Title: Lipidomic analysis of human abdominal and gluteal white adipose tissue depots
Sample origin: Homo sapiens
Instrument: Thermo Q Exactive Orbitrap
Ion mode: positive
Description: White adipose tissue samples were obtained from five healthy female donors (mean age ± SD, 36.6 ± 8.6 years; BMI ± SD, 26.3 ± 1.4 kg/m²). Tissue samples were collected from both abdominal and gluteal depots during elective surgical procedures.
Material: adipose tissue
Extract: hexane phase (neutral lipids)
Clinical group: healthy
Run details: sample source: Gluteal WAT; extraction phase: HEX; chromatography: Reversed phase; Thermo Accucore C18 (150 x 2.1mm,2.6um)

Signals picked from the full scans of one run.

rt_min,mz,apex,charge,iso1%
1.52,267.918,9.9e4,-,-
1.52,265.217,7.9e4,-,-
1.52,766.692,5.9e4,-,-
1.52,825.773,5.8e4,-,-
1.52,797.743,5.6e4,-,-
1.52,919.816,4.9e4,-,-
1.52,294.868,4.4e4,-,-
1.52,447.845,4.3e4,-,-
1.52,460.364,4.1e4,-,-
1.52,740.604,4.0e4,-,-
1.52,476.839,3.8e4,-,-
1.52,275.201,3.8e4,-,-
1.52,640.517,3.5e4,-,-
1.52,738.590,3.3e4,-,-
1.57,293.175,1.0e6,1,19
1.57,312.254,6.1e5,-,-
1.57,338.233,3.4e5,-,-
1.57,435.871,4.3e4,-,-
1.57,323.932,4.1e4,-,-
1.57,781.676,3.5e4,-,-
1.57,391.830,3.2e4,-,-
1.61,313.144,1.1e6,1,19
1.61,358.202,1.1e6,1,21
1.61,335.126,1.0e6,-,-
1.61,351.100,5.6e5,-,-
1.61,329.233,8.9e4,-,-
1.61,267.232,6.7e4,-,-
1.61,284.908,6.1e4,-,-
1.61,906.775,3.5e4,-,-
1.66,302.306,4.8e5,-,-
1.66,408.852,6.0e4,-,-
1.66,754.619,5.3e4,-,-
1.70,269.248,2.6e5,-,-
1.70,350.893,1.4e5,-,-
1.70,418.881,8.9e4,-,-
1.70,646.454,4.0e4,-,-
1.70,310.223,3.7e4,-,-
1.70,258.207,3.5e4,-,-
1.75,363.871,6.2e4,-,-
1.75,270.215,5.6e4,-,-
1.75,624.944,3.9e4,-,-
1.79,267.172,8.5e5,1,12
1.79,904.763,3.2e4,-,-
1.84,324.217,1.4e6,1,19
1.84,317.115,8.2e5,-,-
1.84,259.191,8.4e4,-,-
1.84,532.386,7.5e4,-,-
1.84,337.274,4.4e4,-,-
1.84,362.254,4.0e4,-,-
1.84,624.520,3.9e4,-,-
1.84,254.139,3.7e4,-,-
1.84,419.248,3.6e4,-,-
1.88,444.310,4.6e5,-,-
1.88,421.233,4.3e5,-,-
1.88,488.359,1.2e5,-,-
1.88,255.232,8.0e4,-,-
1.88,273.185,7.6e4,-,-
1.88,888.766,5.3e4,-,-
1.88,837.773,3.8e4,-,-
1.88,894.806,3.5e4,-,-
1.93,294.879,1.2e5,-,-
1.93,444.332,9.2e4,-,-
1.93,466.364,5.0e4,-,-
1.93,697.582,4.7e4,-,-
1.93,768.634,4.4e4,-,-
1.93,294.867,4.1e4,-,-
1.93,768.667,3.9e4,-,-
1.93,863.789,3.5e4,-,-
1.93,352.837,3.4e4,-,-
1.97,400.306,7.4e4,-,-
1.97,386.290,6.2e4,-,-
1.97,732.549,5.6e4,-,-
1.97,755.659,3.5e4,-,-
2.02,688.522,1.1e5,-,-
2.02,492.866,5.0e4,-,-
2.02,490.375,3.0e4,-,-
2.06,644.495,2.0e5,1,31
2.06,554.418,9.6e4,-,-
2.06,379.856,6.7e4,-,-
2.06,486.868,5.4e4,-,-
2.06,727.628,4.9e4,-,-
2.06,766.533,4.5e4,-,-
2.06,305.269,3.7e4,-,-
2.06,370.129,3.7e4,-,-
2.10,600.469,2.8e5,1,33
2.10,722.506,1.0e5,1,38
2.10,291.196,7.2e4,-,-
2.10,293.175,6.6e4,-,-
2.10,684.576,5.1e4,-,-
2.10,325.201,3.5e4,-,-
2.10,369.828,3.1e4,-,-
2.15,299.178,3.5e5,-,-
2.15,678.480,1.8e5,1,41
2.15,389.112,8.2e4,-,-
2.15,297.083,5.1e4,-,-
2.15,404.338,4.5e4,-,-
2.15,295.191,3.4e4,-,-
2.15,316.285,3.3e4,-,-
2.19,556.443,4.8e5,1,32
2.19,634.454,3.7e5,1,40
2.19,340.249,1.0e5,-,-
2.19,368.280,9.4e4,-,-
2.19,267.160,8.8e4,-,-
2.19,299.222,4.7e4,-,-
2.19,396.368,3.7e4,-,-
2.24,590.427,8.0e5,1,35
2.24,512.417,7.7e5,1,26
2.24,509.389,4.1e5,-,-
2.24,279.196,7.8e4,-,-
2.24,325.237,6.1e4,-,-
2.24,279.094,4.1e4,-,-
2.24,310.223,3.7e4,-,-
2.28,468.390,9.5e5,1,29
2.28,403.233,7.0e5,-,-
2.28,425.215,6.2e5,-,-
2.28,597.441,4.8e5,1,20
2.28,448.292,3.8e5,-,-
2.28,376.306,2.8e5,-,-
2.28,575.504,3.9e4,-,-
2.28,482.856,3.9e4,-,-
2.28,372.066,3.7e4,-,-
2.33,369.264,7.8e4,-,-
2.33,280.235,5.0e4,-,-
2.33,376.325,4.7e4,-,-
2.33,407.337,4.3e4,-,-
2.33,275.201,3.3e4,-,-
2.37,424.364,1.2e6,1,25
2.37,323.222,1.7e5,-,-
2.37,287.222,1.1e5,-,-
2.37,420.825,4.4e4,-,-
2.37,586.542,3.9e4,-,-
2.41,380.338,8.5e5,1,22
2.41,441.321,1.7e5,-,-
2.41,486.380,1.6e5,1,44
2.41,642.470,1.2e5,-,-
2.41,463.304,9.8e4,-,-
2.41,377.310,6.4e4,-,-
2.41,344.243,4.5e4,-,-
2.41,440.318,4.2e4,-,-
2.41,723.598,4.0e4,-,-
2.46,508.385,1.3e6,-,-
2.46,363.311,2.6e5,-,-
2.46,816.569,2.4e5,-,-
2.46,417.302,2.3e5,-,-
2.46,293.248,8.0e4,-,-
2.46,460.294,4.8e4,-,-
2.46,549.381,4.1e4,-,-
2.46,398.174,4.1e4,-,-
2.46,368.220,3.8e4,-,-
2.50,397.295,5.9e5,1,22
2.50,336.311,3.9e5,1,19
2.50,442.353,2.8e5,1,28
2.50,340.249,2.1e5,-,-
2.50,419.277,1.4e5,-,-
2.50,368.280,1.0e5,-,-
2.50,271.154,8.6e4,-,-
2.50,356.279,4.8e4,-,-
2.50,668.468,4.7e4,-,-
2.50,484.345,4.6e4,-,-
2.50,642.532,4.4e4,-,-
2.55,398.327,4.3e5,1,25
2.55,329.173,3.8e5,-,-
2.55,307.191,3.2e5,-,-
2.55,375.251,2.9e5,1,21
2.55,395.790,7.7e4,-,-
2.55,560.416,5.8e4,-,-
2.55,352.898,4.2e4,-,-
2.55,305.247,4.1e4,-,-
2.59,388.262,1.4e6,-,-
2.59,353.269,1.7e5,-,-
2.59,510.391,8.0e4,-,-
2.59,285.243,7.3e4,-,-
2.59,298.246,6.5e4,-,-
2.59,904.622,5.8e4,-,-
2.59,374.064,4.0e4,-,-
2.59,762.625,3.9e4,-,-
2.59,463.081,3.7e4,-,-
2.64,331.225,1.7e5,-,-
2.64,326.269,1.1e5,-,-
2.68,311.295,2.5e5,-,-
2.68,305.913,1.5e5,-,-
2.68,356.353,1.1e5,-,-
2.68,299.222,1.0e5,-,-
2.68,342.373,6.8e4,-,-
2.68,427.246,6.2e4,-,-
2.73,728.517,6.9e5,1,39
2.73,448.416,1.0e5,-,-
2.73,768.667,3.5e4,-,-
2.77,552.412,1.4e6,1,32
2.77,596.438,1.4e6,-,-
2.77,640.464,1.2e6,1,36
2.77,772.543,4.3e5,-,-
2.77,706.454,1.1e5,-,-
2.77,624.442,6.8e4,-,-
2.77,426.325,4.5e4,-,-
2.77,713.612,4.0e4,-,-
2.81,251.047,5.4e5,1,12
2.81,408.230,3.1e5,-,-
2.81,363.172,1.1e5,-,-
2.81,428.338,8.0e4,-,-
2.81,527.869,5.3e4,-,-
2.81,360.311,4.2e4,-,-
2.81,325.237,3.8e4,-,-
2.81,336.852,3.6e4,-,-
2.86,321.243,1.6e5,-,-
2.86,615.487,1.0e5,-,-
2.86,774.549,6.0e4,-,-
2.86,384.311,5.9e4,-,-
2.86,916.797,5.2e4,-,-
2.90,690.458,1.3e5,-,-
2.90,280.891,6.9e4,-,-
2.90,356.389,6.6e4,-,-
2.90,624.944,5.1e4,-,-
2.90,863.789,3.7e4,-,-
2.95,570.458,4.1e5,1,30
2.95,602.428,9.4e4,-,-
2.95,371.102,7.1e4,-,-
2.95,260.158,4.5e4,-,-
2.99,358.368,5.5e5,1,23
2.99,604.443,2.9e5,-,-
2.99,323.222,1.5e5,-,-
2.99,544.386,9.4e4,-,-
2.99,311.186,8.6e4,-,-
2.99,386.290,7.0e4,-,-
2.99,504.321,5.2e4,-,-
2.99,653.556,4.2e4,-,-
3.04,530.349,8.8e4,-,-
3.04,450.322,6.5e4,-,-
3.04,492.866,6.5e4,-,-
3.04,427.246,5.7e4,-,-
3.04,549.381,4.9e4,-,-
3.04,316.155,3.8e4,-,-
3.08,526.432,5.1e5,1,31
3.08,333.300,1.7e5,-,-
3.08,500.359,1.4e5,-,-
3.08,536.892,7.7e4,-,-
3.08,580.917,7.3e4,-,-
3.08,548.347,5.6e4,-,-
3.08,429.123,4.9e4,-,-
3.08,545.461,4.3e4,-,-
3.08,422.291,4.1e4,-,-
3.08,429.262,4.1e4,-,-
3.12,560.417,4.9e5,1,32
3.12,463.131,2.4e5,1,39
3.12,480.158,1.3e5,-,-
3.12,411.172,1.0e5,-,-
3.12,456.231,7.5e4,-,-
3.12,672.526,5.0e4,-,-
3.12,723.597,3.7e4,-,-
3.17,464.359,1.1e6,1,29
3.17,380.338,4.6e5,1,21
3.17,363.311,2.1e5,-,-
3.17,289.274,1.3e5,-,-
3.17,530.370,1.2e5,-,-
3.17,646.455,6.3e4,-,-
3.17,369.384,6.1e4,-,-
3.17,314.342,5.0e4,-,-
3.17,370.129,3.9e4,-,-
3.21,422.349,1.2e5,-,-
3.21,313.366,1.1e5,-,-
3.21,790.589,1.0e5,-,-
3.21,491.113,7.9e4,-,-
3.21,558.904,7.1e4,-,-
3.26,516.390,6.3e5,1,31
3.26,482.406,6.1e5,1,25
3.26,319.285,5.1e5,1,19
3.26,336.311,4.8e5,1,21
3.26,330.337,2.0e5,1,23
3.26,388.255,1.3e5,-,-
3.26,746.563,1.1e5,1,46
3.26,341.269,8.1e4,-,-
3.26,514.879,7.0e4,-,-
3.26,703.540,6.4e4,-,-
3.26,834.615,6.3e4,-,-
3.26,602.930,6.1e4,-,-
3.26,327.202,5.0e4,-,-
3.26,252.050,4.5e4,-,-
3.30,284.332,9.0e5,1,21
3.30,352.321,1.1e5,-,-
3.30,470.853,7.8e4,-,-
3.30,688.522,4.9e4,-,-
3.35,275.258,3.6e5,-,-
3.35,658.511,2.3e5,-,-
3.35,448.339,8.3e4,-,-
3.35,268.199,4.9e4,-,-
3.35,576.378,4.6e4,-,-
3.35,508.369,4.3e4,-,-
3.35,306.243,4.2e4,-,-
3.35,505.129,4.2e4,-,-
3.39,702.495,1.1e6,1,45
3.39,420.333,7.2e5,1,24
3.39,700.459,2.4e5,-,-
3.39,721.390,1.9e5,-,-
3.39,412.306,1.7e5,-,-
3.39,705.415,1.6e5,-,-
3.39,292.285,1.1e5,-,-
3.39,320.316,7.7e4,-,-
3.39,385.379,6.8e4,-,-
3.39,344.243,4.7e4,-,-
3.39,255.196,4.6e4,-,-
3.39,482.856,4.6e4,-,-
3.39,269.175,4.2e4,-,-
3.44,438.380,7.5e5,1,24
3.44,472.364,6.9e5,1,29
3.44,315.232,5.6e5,-,-
3.44,267.123,2.2e5,-,-
3.44,378.322,1.3e5,-,-
3.44,500.395,8.5e4,-,-
3.44,737.613,7.1e4,-,-
3.44,263.237,6.3e4,-,-
3.44,670.563,5.9e4,-,-
3.44,280.235,5.7e4,-,-
3.44,557.445,5.0e4,-,-
3.44,427.390,5.0e4,-,-
3.48,659.514,7.7e4,-,-
3.48,304.896,7.1e4,-,-
3.48,513.095,5.3e4,-,-
3.48,251.164,5.1e4,-,-
3.48,460.294,5.0e4,-,-
3.48,342.300,4.1e4,-,-
3.52,360.311,9.5e5,-,-
3.52,332.280,4.9e5,-,-
3.57,477.097,9.6e4,-,-
3.57,656.339,6.4e4,-,-
3.62,428.338,6.3e5,1,26
3.62,776.641,6.4e4,-,-
3.62,919.816,4.9e4,-,-
3.66,394.353,5.8e5,1,12
3.66,430.390,2.2e5,-,-
3.66,734.020,5.4e4,-,-
3.70,654.333,6.8e5,1,35
3.70,328.358,9.5e4,-,-
3.70,398.174,4.4e4,-,-
3.70,334.331,4.0e4,-,-
3.75,672.526,7.0e4,-,-
3.75,524.375,4.4e4,-,-
3.80,646.471,6.8e4,-,-
3.80,422.385,4.5e4,-,-
3.80,385.873,4.3e4,-,-
3.84,425.230,1.4e6,-,-
3.84,271.191,1.4e6,-,-
3.84,637.306,1.9e5,1,39
3.84,377.327,1.3e5,-,-
3.84,476.360,5.6e4,-,-
3.84,755.532,5.1e4,-,-
3.84,488.359,4.7e4,-,-
3.88,384.311,3.1e5,-,-
3.88,353.342,2.4e5,-,-
3.88,418.317,2.1e5,-,-
3.88,398.400,9.5e4,-,-
3.88,446.348,8.5e4,-,-
3.88,370.369,8.1e4,-,-
3.88,295.884,7.4e4,-,-
3.88,466.364,5.0e4,-,-
3.88,888.766,4.7e4,-,-
3.93,350.327,3.3e5,1,25
3.93,528.426,7.5e4,-,-
3.93,866.778,6.4e4,-,-
3.93,486.379,5.8e4,-,-
3.93,317.115,5.4e4,-,-
3.97,256.264,2.6e5,-,-
3.97,628.500,8.3e4,-,-
3.97,376.326,7.4e4,-,-
4.02,298.347,2.0e5,-,-
4.02,741.643,4.5e4,-,-
4.06,399.179,5.7e5,1,21
4.06,300.290,5.1e5,1,20
4.06,682.364,2.9e5,1,41
4.06,352.246,2.0e5,-,-
4.06,429.262,6.9e4,-,-
4.06,624.459,5.9e4,-,-
4.06,374.064,4.9e4,-,-
4.11,358.368,6.1e5,1,21
4.11,311.929,4.4e4,-,-
4.15,518.370,2.0e5,-,-
4.15,540.448,2.0e5,1,33
4.15,733.519,7.9e4,-,-
4.19,430.390,2.1e5,-,-
4.19,537.150,7.1e4,-,-
4.24,554.177,8.0e5,1,45
4.24,496.422,2.8e5,1,31
4.24,371.102,2.5e5,-,-
4.24,667.480,2.4e5,-,-
4.24,582.208,9.5e4,-,-
4.24,476.307,7.8e4,-,-
4.24,499.080,7.2e4,-,-
4.24,369.384,7.2e4,-,-
4.24,358.151,6.1e4,-,-
4.28,407.284,4.7e5,-,-
4.28,689.493,1.8e5,2,74
4.28,712.008,9.4e4,-,-
4.28,861.599,5.1e4,-,-
4.33,452.395,3.6e5,1,29
4.33,645.467,2.6e5,2,67
4.33,368.220,9.9e4,-,-
4.33,466.411,6.9e4,-,-
4.33,431.859,6.6e4,-,-
4.33,314.342,6.2e4,-,-
4.33,291.195,5.7e4,-,-
4.37,780.635,5.5e4,-,-
